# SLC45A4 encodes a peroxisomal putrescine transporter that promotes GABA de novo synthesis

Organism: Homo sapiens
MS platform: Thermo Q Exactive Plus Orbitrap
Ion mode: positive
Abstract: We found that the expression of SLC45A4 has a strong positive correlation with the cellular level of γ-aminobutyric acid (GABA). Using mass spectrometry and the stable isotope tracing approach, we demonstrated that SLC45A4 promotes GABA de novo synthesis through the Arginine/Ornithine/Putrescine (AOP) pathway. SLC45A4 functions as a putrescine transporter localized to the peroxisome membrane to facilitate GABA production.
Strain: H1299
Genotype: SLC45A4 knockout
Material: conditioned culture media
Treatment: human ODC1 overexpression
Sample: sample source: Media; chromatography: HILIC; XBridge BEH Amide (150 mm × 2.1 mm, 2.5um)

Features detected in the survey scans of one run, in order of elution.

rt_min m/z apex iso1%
11.42 200.201 4.9e4 -
11.51 76.104 5.2e4 -
11.55 148.116 8.0e4 -
11.57 169.095 5.3e4 -
11.61 287.100 4.9e4 -
11.61 153.103 4.5e4 -
11.62 99.092 7.2e4 -
11.64 191.077 5.8e4 -
11.65 84.081 2.8e5 -
11.67 85.040 4.5e4 -
11.67 259.105 4.5e4 -
11.69 628.384 4.6e4 -
11.71 338.108 5.5e4 -
11.83 102.092 2.2e5 -
11.95 264.144 4.8e4 -
11.97 650.396 4.5e4 -
11.97 278.212 4.5e4 -
12.03 197.968 4.5e4 -
12.06 337.899 6.5e4 -
12.07 222.149 4.7e4 -
12.13 253.045 4.9e4 -
12.42 302.197 4.5e4 -
12.45 628.383 4.7e4 -
12.50 584.357 5.8e4 -
12.50 540.331 4.7e4 -
12.50 451.289 4.5e4 -
12.50 173.079 2.0e5 -
12.51 608.386 4.6e4 -
12.53 650.396 6.0e4 -
12.55 172.058 6.6e4 -
12.57 429.275 5.4e4 -
12.61 233.100 8.2e4 -
12.61 433.284 4.6e4 -
12.61 395.239 4.7e4 -
12.62 105.043 7.1e4 -
12.62 156.949 6.8e4 -
12.62 177.038 6.2e4 -
12.62 252.171 5.7e4 -
12.63 227.176 4.5e4 -
12.64 205.033 4.5e4 -
12.66 503.330 4.9e4 -
12.69 371.252 4.5e4 -
12.71 261.131 4.8e4 -
12.71 113.054 4.6e4 -
12.72 113.071 7.8e4 -
12.76 75.101 4.9e4 -
12.77 271.079 4.8e4 -
12.78 176.140 2.6e5 -
12.82 178.123 1.9e5 -
12.82 111.017 4.8e4 -
12.82 248.170 4.7e4 -
12.82 185.165 4.5e4 -
12.84 239.978 6.0e4 -
12.86 247.004 5.0e4 -
12.86 182.032 5.3e4 -
12.88 146.165 8.2e4 -
12.88 157.170 5.1e4 -
12.89 219.110 1.2e5 -
12.90 120.102 4.7e4 -
12.91 119.086 4.7e4 -
12.92 175.001 2.3e5 -
12.92 262.982 5.9e4 -
12.92 206.078 4.6e4 -
12.92 166.052 5.6e4 -
12.93 176.997 8.9e4 -
12.95 115.123 4.9e4 -
12.97 119.086 4.5e4 -
12.97 184.889 8.3e4 -
12.99 241.050 9.9e4 -
12.99 184.046 4.9e4 -
13.00 167.049 6.2e4 -
13.00 200.023 1.2e5 -
13.00 199.999 8.1e4 -
13.00 150.113 4.7e4 -
13.02 327.201 4.5e4 -
13.02 186.996 6.4e4 -
13.02 87.067 5.4e4 -
13.07 111.067 6.4e4 -
13.07 159.113 4.6e4 -
13.07 267.144 5.3e4 -
13.07 139.087 4.5e4 -
13.08 89.055 5.9e4 -
13.08 226.165 4.5e4 -
13.10 298.150 5.7e4 -
13.10 429.275 4.5e4 -
13.10 155.076 5.7e4 -
13.10 200.989 5.6e4 -
13.10 134.118 5.4e4 -
13.13 244.166 4.6e4 -
13.13 240.108 5.0e4 -
13.17 160.097 5.8e4 -
13.18 250.025 5.4e4 -
13.19 146.093 6.2e4 -
13.19 371.252 4.7e4 -
13.20 143.057 1.0e5 -
13.20 158.067 5.3e4 -
13.20 117.066 5.1e4 -
13.21 134.967 1.1e5 -
13.23 267.121 6.0e4 -
13.23 210.098 5.1e4 -
13.24 162.076 1.1e5 -
13.24 302.197 4.7e4 -
13.25 392.265 6.8e4 -
13.26 350.327 4.7e4 -
13.27 257.933 1.1e5 -
13.28 158.056 4.8e4 -
13.30 406.280 1.3e5 -
13.30 188.092 5.4e4 -
13.33 227.176 5.4e4 -
13.33 131.082 4.8e4 -
13.33 250.058 5.1e4 -
13.33 157.050 4.5e4 -
13.34 503.330 6.2e4 -
13.35 222.149 5.1e4 -
13.35 243.065 4.6e4 -
13.36 130.050 6.6e4 -
13.36 153.103 5.0e4 -
13.36 256.264 5.1e4 -
13.37 167.107 4.9e4 -
13.39 228.123 4.8e4 -
13.40 208.118 4.7e4 -
13.40 142.939 1.0e5 -
13.40 222.062 1.0e5 -
13.40 120.066 6.3e4 -
13.43 175.108 5.2e4 -
13.44 344.207 4.6e4 -
13.46 160.062 6.4e4 -
13.47 181.134 5.4e4 -
13.47 154.123 4.8e4 -
13.48 158.056 5.1e4 -
13.49 240.885 4.6e4 -
13.50 101.060 5.6e4 -
13.51 175.119 5.3e4 -
13.54 247.227 5.9e4 -
13.54 183.077 4.7e4 -
13.55 284.186 5.1e4 -
13.56 150.076 5.2e4 -
13.58 650.396 4.8e4 -
13.59 213.160 4.8e4 -
13.60 371.252 4.6e4 -
13.61 153.077 4.5e4 -
13.65 278.212 5.0e4 -
13.66 120.102 4.7e4 -
13.66 366.140 4.6e4 -
13.67 142.087 4.6e4 -
13.67 209.139 5.0e4 -
13.67 503.331 4.9e4 -
13.68 230.140 5.2e4 -
13.68 564.360 5.2e4 -
13.68 224.150 5.0e4 -
13.68 253.045 4.9e4 -
13.69 296.171 4.7e4 -
13.69 112.076 4.6e4 -
13.69 150.113 4.5e4 -
13.71 174.149 6.3e4 -
13.73 266.174 4.5e4 -
13.74 184.118 4.8e4 -
13.74 302.269 4.8e4 -
13.75 164.079 6.1e4 -
13.75 366.140 5.3e4 -
13.75 227.212 4.6e4 -
13.75 244.227 4.8e4 -
13.76 256.155 6.7e4 -
13.76 256.264 4.8e4 -
13.76 503.330 4.8e4 -
13.77 338.108 4.7e4 -
13.78 240.131 5.9e4 -
13.78 371.252 4.8e4 -
13.78 328.212 4.7e4 -
13.78 157.050 4.6e4 -
13.81 178.073 5.0e4 -
13.85 97.065 5.0e4 -
13.85 210.098 4.5e4 -
13.89 179.118 5.3e4 -
13.89 228.150 4.9e4 -
13.89 151.087 4.6e4 -
13.91 433.284 4.6e4 -
13.92 157.975 4.5e4 -
13.92 200.201 4.5e4 -
13.93 227.128 4.5e4 -
14.05 143.082 4.8e4 -
14.09 198.186 5.1e4 -
14.09 115.095 4.6e4 -
14.11 98.061 4.5e4 -
14.12 186.149 4.5e4 -
14.14 143.118 7.4e4 -
14.20 200.968 7.8e4 -
14.20 230.917 5.1e4 -
14.20 216.980 4.7e4 -
14.27 169.002 4.5e4 -
14.28 371.252 4.8e4 -
14.31 503.330 5.1e4 -
14.33 414.270 4.6e4 -
14.34 335.182 5.5e4 -
14.34 298.150 4.5e4 -
14.38 310.222 4.8e4 -
14.40 230.248 6.8e4 -
14.41 215.125 5.1e4 -
14.49 195.149 4.7e4 -
14.51 135.102 4.5e4 -
14.52 244.227 4.7e4 -
14.52 178.134 4.7e4 -
14.64 327.201 4.6e4 -
14.70 240.884 5.1e4 -
14.70 371.252 4.6e4 -
14.79 89.116 4.5e4 -
14.88 107.967 6.2e4 -
15.02 197.968 4.9e4 -
15.07 278.212 4.5e4 -
15.10 166.098 4.5e4 -
15.23 459.806 5.0e4 -
15.33 153.103 4.6e4 -
15.37 197.090 8.0e4 -
15.45 584.357 4.9e4 -
15.45 650.396 4.7e4 -
15.47 495.315 4.6e4 -
15.48 419.276 3.0e5 22
15.48 564.360 6.2e4 -
15.48 328.212 4.7e4 -
15.48 281.049 4.6e4 -
15.50 481.317 7.7e4 -
15.50 395.239 5.4e4 -
15.50 262.165 4.8e4 -
15.52 503.331 6.4e4 -
15.52 144.928 9.5e4 -
15.52 186.996 7.7e4 -
15.52 302.244 4.6e4 -
15.53 104.993 1.6e5 -
15.54 168.946 4.6e4 -
15.55 280.955 1.0e5 -
15.55 191.092 4.6e4 -
15.56 177.038 6.6e4 -
15.57 386.239 8.4e4 -
15.57 239.978 6.1e4 -
15.57 407.262 5.6e4 -
15.57 261.131 5.5e4 -
15.57 473.302 5.4e4 -
15.58 451.289 6.2e4 -
15.58 157.975 5.4e4 -
15.58 296.171 4.6e4 -
15.58 393.767 4.5e4 -
15.58 222.055 5.7e4 -
15.58 368.255 5.5e4 -
15.59 481.819 4.5e4 -
15.60 175.001 1.9e5 -
15.62 247.004 1.4e5 -
15.62 183.062 7.5e4 -
15.62 267.144 6.9e4 -
15.62 314.181 2.8e5 -
15.62 113.108 1.4e5 -
15.62 139.012 7.5e4 -
15.62 205.107 5.1e4 -
15.62 89.116 5.1e4 -
15.63 402.234 1.2e5 -
15.63 222.005 1.1e5 -
15.63 166.052 1.0e5 -
15.63 145.097 7.9e4 -
15.63 119.086 6.3e4 -
15.63 173.129 5.9e4 -
15.63 206.028 1.1e5 -
15.64 284.134 4.8e4 -
15.65 90.092 1.5e5 -
15.65 241.050 1.1e5 -
15.65 460.276 8.4e4 -
15.65 176.997 7.8e4 -
15.65 342.177 5.8e4 -
15.65 124.024 5.5e4 -
15.65 448.276 4.7e4 -
15.65 358.208 1.8e5 -
15.65 416.249 1.3e5 -
15.65 140.002 1.3e5 -
15.65 262.982 7.5e4 -
15.66 225.072 1.6e5 -
15.66 184.046 1.5e5 -
15.66 200.023 1.4e5 -
15.66 75.101 5.6e4 -
15.66 386.202 4.7e4 -
15.66 245.100 4.6e4 -
15.66 328.197 2.2e5 -
15.66 219.110 1.3e5 -
15.66 111.017 4.8e4 -
15.66 459.806 4.7e4 -
15.66 208.133 4.5e4 -
15.66 246.153 4.5e4 -
15.67 254.160 1.7e5 -
15.67 157.170 5.6e4 -
15.67 157.084 5.4e4 -
15.67 372.223 1.8e5 -
15.67 146.165 1.3e5 -
15.67 206.078 7.8e4 -
15.67 96.056 6.7e4 -
15.67 240.108 6.5e4 -
15.67 504.302 6.4e4 -
15.67 255.120 6.1e4 -
15.67 147.065 6.1e4 -
15.67 200.989 5.8e4 -
15.67 329.007 4.9e4 -
15.68 342.213 8.9e4 -
15.68 244.166 8.5e4 -
15.68 156.949 6.5e4 -
15.69 104.107 1.3e5 -
15.69 103.040 7.1e4 -
15.69 131.082 5.4e4 -
15.69 182.103 3.0e5 -
15.69 253.128 1.6e5 -
15.70 226.129 2.8e5 -
15.70 120.102 5.7e4 -
15.70 433.284 5.5e4 -
15.70 211.095 5.9e4 -
15.70 76.076 5.8e4 -
15.71 117.066 6.4e4 -
15.72 87.067 6.9e4 -
15.72 204.123 6.3e4 -
15.72 241.105 6.2e4 -
15.72 158.118 5.6e4 -
15.72 194.139 4.5e4 -
15.72 165.076 1.5e5 -
15.72 152.071 1.2e5 -
15.72 161.081 8.0e4 -
15.72 474.291 7.8e4 -
15.72 112.040 6.5e4 -
15.72 281.159 5.5e4 -
15.72 224.149 5.3e4 -
15.73 224.128 2.1e5 -
15.73 178.108 8.1e4 -
15.73 298.150 7.3e4 -
15.73 237.134 6.9e4 -
15.73 189.124 5.8e4 -
15.73 446.260 5.8e4 -
15.73 159.113 5.4e4 -
15.73 300.166 4.8e4 -
15.73 235.118 1.7e5 -
15.73 194.103 1.6e5 -
15.73 234.170 1.5e5 -
15.73 227.139 1.5e5 -
15.73 252.171 9.6e4 -
15.73 121.040 9.3e4 -
15.73 430.265 8.3e4 -
15.73 147.113 6.1e4 -
15.73 158.922 5.9e4 -
15.73 236.150 5.0e4 -
15.73 155.076 4.8e4 -
15.74 343.145 2.6e5 -
15.74 429.275 6.0e4 -
15.74 259.115 5.7e4 -
15.74 139.135 5.3e4 -
15.74 724.469 4.9e4 -
15.74 197.128 4.8e4 -
15.74 206.103 4.6e4 -
15.74 202.108 5.1e4 -
15.75 150.113 5.6e4 -
15.75 134.056 4.8e4 -
15.76 116.046 2.1e5 -
15.76 113.046 1.4e5 -
15.76 128.071 9.4e4 -
15.76 222.113 6.8e4 -
15.76 168.066 5.1e4 -
15.76 280.175 6.3e4 -
15.76 146.093 6.0e4 -
15.76 222.149 4.6e4 -
15.77 134.118 6.1e4 -
15.77 99.045 8.0e4 -
15.77 95.086 5.1e4 -
15.78 181.139 2.9e5 -
15.78 162.076 1.8e5 -
15.78 164.930 1.7e5 -
15.78 175.119 8.1e4 -
15.78 98.061 6.2e4 -
15.78 203.053 5.4e4 -
15.78 111.067 5.4e4 -
15.78 327.202 5.3e4 -
15.78 201.124 5.1e4 -
15.78 226.165 4.9e4 -
15.78 386.202 4.8e4 -
15.79 188.128 2.8e5 -
15.79 113.035 1.0e5 -
15.79 138.055 8.6e4 -
15.79 240.925 5.5e4 -
15.79 437.793 5.1e4 -
15.79 86.061 1.6e5 -
15.79 254.124 1.0e5 -
15.79 343.647 8.2e4 -
15.79 227.089 7.7e4 -
15.79 184.097 5.6e4 -
15.79 176.092 4.9e4 -
15.79 114.055 4.8e4 -
15.79 161.092 4.8e4 -
15.79 167.118 4.6e4 -
15.80 211.096 6.7e4 -
15.80 158.067 6.2e4 -
15.80 158.056 4.8e4 -
15.81 120.066 1.1e5 -
15.81 221.140 1.0e5 -
15.81 180.087 6.7e4 -
15.81 448.276 4.5e4 -
15.81 160.062 4.5e4 -
15.82 148.097 2.7e5 -
15.82 195.114 9.6e4 -
15.82 132.077 9.0e4 -
15.82 262.907 9.0e4 -
